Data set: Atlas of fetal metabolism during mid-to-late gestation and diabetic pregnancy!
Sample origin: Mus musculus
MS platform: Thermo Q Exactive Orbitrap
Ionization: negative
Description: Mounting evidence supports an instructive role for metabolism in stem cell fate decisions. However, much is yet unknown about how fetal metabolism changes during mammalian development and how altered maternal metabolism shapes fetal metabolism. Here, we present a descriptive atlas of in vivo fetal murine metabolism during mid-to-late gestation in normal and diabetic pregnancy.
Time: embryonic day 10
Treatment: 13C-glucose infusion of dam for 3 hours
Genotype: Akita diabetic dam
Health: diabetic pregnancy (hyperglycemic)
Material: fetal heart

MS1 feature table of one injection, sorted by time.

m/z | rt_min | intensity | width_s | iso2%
183.1382 | 1.67 | 8.9e5 | 16 | -
280.2773 | 1.67 | 7.9e5 | 24 | -
285.2066 | 1.67 | 7.8e5 | 25 | -
226.2173 | 1.67 | 7.1e5 | 19 | -
239.1288 | 1.67 | 6.5e5 | 24 | -
251.2012 | 1.67 | 6.1e5 | 22 | -
247.0718 | 1.67 | 6.0e5 | 19 | -
85.0282 | 1.67 | 5.5e5 | 27 | -
308.2956 | 1.67 | 5.4e5 | 27 | -
280.2850 | 1.67 | 5.4e5 | 19 | -
221.1031 | 1.67 | 5.3e5 | 22 | -
403.3063 | 1.67 | 4.8e5 | 24 | -
277.1651 | 1.67 | 4.4e5 | 24 | -
299.0257 | 1.67 | 4.4e5 | 25 | -
389.2910 | 1.67 | 4.0e5 | 27 | -
373.2340 | 1.67 | 3.9e5 | 19 | -
249.1498 | 1.67 | 3.9e5 | 24 | -
729.3315 | 1.67 | 3.9e5 | 14 | -
417.1552 | 1.71 | 2.9e7 | 19 | 4
255.1845 | 1.71 | 3.9e6 | 27 | -
253.1446 | 1.71 | 3.2e6 | 16 | -
255.2862 | 1.71 | 2.3e6 | 30 | -
255.1943 | 1.71 | 1.6e6 | 14 | -
415.1396 | 1.71 | 1.5e6 | 25 | -
312.2547 | 1.71 | 1.4e6 | 19 | -
169.1224 | 1.71 | 1.2e6 | 16 | -
314.2699 | 1.71 | 1.1e6 | 22 | -
213.1491 | 1.71 | 9.7e5 | 16 | -
460.1608 | 1.71 | 7.4e5 | 16 | -
255.1602 | 1.71 | 6.9e5 | 19 | -
149.0232 | 1.71 | 6.5e5 | 25 | -
278.2975 | 1.71 | 6.4e5 | 16 | -
243.1967 | 1.71 | 5.7e5 | 19 | -
257.1390 | 1.71 | 5.1e5 | 19 | -
209.1541 | 1.71 | 4.7e5 | 19 | -
604.3251 | 1.71 | 4.5e5 | 16 | -
115.0388 | 1.71 | 4.4e5 | 24 | -
444.1659 | 1.71 | 4.2e5 | 16 | -
215.1648 | 1.71 | 4.1e5 | 14 | -
196.1336 | 1.71 | 3.9e5 | 14 | -
157.1224 | 1.76 | 3.4e7 | 16 | -
165.0399 | 1.76 | 7.7e6 | 16 | -
155.1066 | 1.76 | 5.0e6 | 14 | -
556.3249 | 1.76 | 1.4e6 | 22 | -
199.1333 | 1.76 | 1.0e6 | 19 | -
286.2747 | 1.76 | 1.0e6 | 27 | -
227.1283 | 1.76 | 9.9e5 | 16 | -
500.2779 | 1.76 | 8.2e5 | 19 | -
166.0394 | 1.76 | 7.9e5 | 19 | -
580.3246 | 1.76 | 7.5e5 | 19 | -
249.1703 | 1.76 | 5.3e5 | 16 | -
197.1177 | 1.76 | 4.5e5 | 19 | -
201.1238 | 1.76 | 4.4e5 | 14 | -
273.1343 | 1.76 | 4.0e5 | 16 | -
269.1758 | 1.76 | 3.7e5 | 14 | -
143.1066 | 1.80 | 1.1e8 | 14 | -
328.2490 | 1.80 | 1.7e6 | 16 | -
433.1504 | 1.80 | 1.3e6 | 16 | -
99.0439 | 1.80 | 9.6e5 | 19 | -
239.0919 | 1.80 | 6.8e5 | 19 | -
151.0388 | 1.80 | 6.4e5 | 22 | -
182.1178 | 1.80 | 6.0e5 | 11 | -
241.1445 | 1.80 | 5.8e5 | 30 | -
358.1867 | 1.80 | 4.9e5 | 20 | -
582.3403 | 1.80 | 4.8e5 | 22 | -
299.2223 | 1.80 | 3.9e5 | 19 | -
182.0087 | 1.80 | 3.9e5 | 14 | -
163.0755 | 1.85 | 2.0e7 | 11 | -
148.9514 | 1.85 | 1.2e7 | 14 | -
141.0910 | 1.85 | 3.2e6 | 11 | -
233.0763 | 1.85 | 2.9e6 | 11 | -
170.1177 | 1.85 | 2.3e6 | 16 | -
242.1758 | 1.85 | 1.8e6 | 11 | -
341.2804 | 1.85 | 1.6e6 | 14 | -
299.2701 | 1.85 | 1.5e6 | 16 | -
185.1175 | 1.85 | 1.3e6 | 16 | -
467.1601 | 1.85 | 1.2e6 | 11 | -
155.0703 | 1.85 | 8.9e5 | 19 | -
201.1488 | 1.85 | 6.0e5 | 19 | -
143.0702 | 1.85 | 4.9e5 | 44 | -
150.9472 | 1.85 | 4.7e5 | 16 | -
162.0186 | 1.85 | 4.5e5 | 14 | -
195.1019 | 1.85 | 3.8e5 | 22 | -
121.0283 | 1.89 | 7.6e6 | 14 | -
431.1343 | 1.89 | 4.4e6 | 14 | -
232.0684 | 1.89 | 3.1e6 | 11 | -
465.1442 | 1.89 | 2.1e6 | 14 | -
253.0717 | 1.89 | 1.5e6 | 14 | -
168.1020 | 1.89 | 9.0e5 | 11 | -
213.1125 | 1.89 | 6.6e5 | 14 | -
445.1138 | 1.89 | 4.4e5 | 14 | -
156.1019 | 1.89 | 4.4e5 | 19 | -
129.0909 | 1.94 | 1.7e7 | 8 | -
190.1441 | 1.94 | 5.0e6 | 8 | -
171.1017 | 1.94 | 2.6e6 | 14 | -
300.1814 | 1.94 | 2.2e6 | 8 | -
127.0752 | 1.94 | 1.9e6 | 11 | -
360.2388 | 1.94 | 1.7e6 | 11 | -
188.0379 | 1.94 | 1.6e6 | 8 | -
164.9770 | 1.94 | 1.5e6 | 11 | -
